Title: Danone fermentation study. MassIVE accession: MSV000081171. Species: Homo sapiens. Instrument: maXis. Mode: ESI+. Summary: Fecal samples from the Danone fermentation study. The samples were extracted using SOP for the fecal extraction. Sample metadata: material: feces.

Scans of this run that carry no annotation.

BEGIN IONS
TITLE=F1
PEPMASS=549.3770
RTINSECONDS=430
151.110 3
195.106 4
214.949 3
222.872 5
247.103 5
337.112 7
338.126 6
429.776 4
440.114 7
517.343 4
530.352 3
546.396 13
547.349 15
549.373 100
END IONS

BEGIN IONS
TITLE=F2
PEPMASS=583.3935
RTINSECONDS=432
117.088 4
226.948 2
233.174 3
283.141 2
472.261 2
480.035 2
513.351 2
522.864 2
567.400 2
567.449 4
572.401 2
580.934 2
581.430 2
583.392 100
END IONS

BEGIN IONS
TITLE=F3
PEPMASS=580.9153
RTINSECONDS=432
115.073 41
117.088 100
155.100 56
186.122 65
215.148 73
226.948 47
239.071 35
291.215 35
375.855 33
430.296 43
514.801 38
563.387 48
576.062 58
579.390 77
END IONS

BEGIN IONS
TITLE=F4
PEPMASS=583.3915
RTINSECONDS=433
133.087 4
135.102 2
175.069 2
178.093 3
199.124 3
215.141 4
371.226 2
447.291 3
447.340 4
544.271 3
568.453 3
572.916 4
581.269 3
583.394 100
END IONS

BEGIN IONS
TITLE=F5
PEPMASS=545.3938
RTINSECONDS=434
157.138 42
226.946 46
240.108 36
241.155 27
327.056 36
337.103 100
345.228 33
347.222 33
389.256 24
397.187 31
482.584 27
529.298 29
543.312 34
543.344 45
END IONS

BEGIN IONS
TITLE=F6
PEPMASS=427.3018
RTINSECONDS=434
89.044 4
90.976 4
101.095 4
130.061 5
158.963 6
159.117 4
187.148 7
237.030 5
252.194 5
411.355 5
413.831 4
425.214 10
425.272 5
427.301 100
END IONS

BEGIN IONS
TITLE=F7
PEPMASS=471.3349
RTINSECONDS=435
80.949 6
93.068 5
139.078 8
145.096 5
186.909 5
307.107 5
402.277 5
435.391 7
439.380 5
449.309 5
468.445 7
469.186 5
469.314 9
471.330 100
END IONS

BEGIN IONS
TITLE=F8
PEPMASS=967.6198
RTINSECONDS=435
87.042 4
183.060 4
236.905 5
242.014 4
283.074 4
352.924 5
435.084 5
448.835 5
461.204 4
545.477 4
621.129 5
643.971 5
684.845 7
967.617 100
END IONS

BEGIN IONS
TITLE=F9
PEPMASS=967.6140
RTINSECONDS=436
88.049 4
143.074 5
181.103 6
226.950 6
244.873 4
286.964 5
606.993 4
831.279 5
875.621 4
921.612 6
922.614 8
923.603 4
965.656 9
967.619 100
END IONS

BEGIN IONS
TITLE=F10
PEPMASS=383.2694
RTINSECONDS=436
85.103 24
131.064 33
132.985 24
148.118 26
175.134 35
184.112 22
205.917 42
283.155 26
297.277 22
322.996 24
325.206 31
338.346 24
381.278 100
381.384 32
END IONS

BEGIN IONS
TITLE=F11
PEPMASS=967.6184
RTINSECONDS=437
87.042 4
167.087 3
211.123 4
265.016 3
299.140 4
319.150 3
507.437 3
596.808 3
921.533 3
921.613 12
921.687 4
922.609 8
963.666 6
967.618 100
END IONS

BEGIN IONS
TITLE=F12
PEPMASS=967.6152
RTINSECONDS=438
203.127 9
206.987 6
216.921 12
226.949 10
274.184 6
572.714 6
601.311 9
602.333 9
701.012 5
921.608 16
922.574 6
963.617 6
964.085 6
967.620 100
END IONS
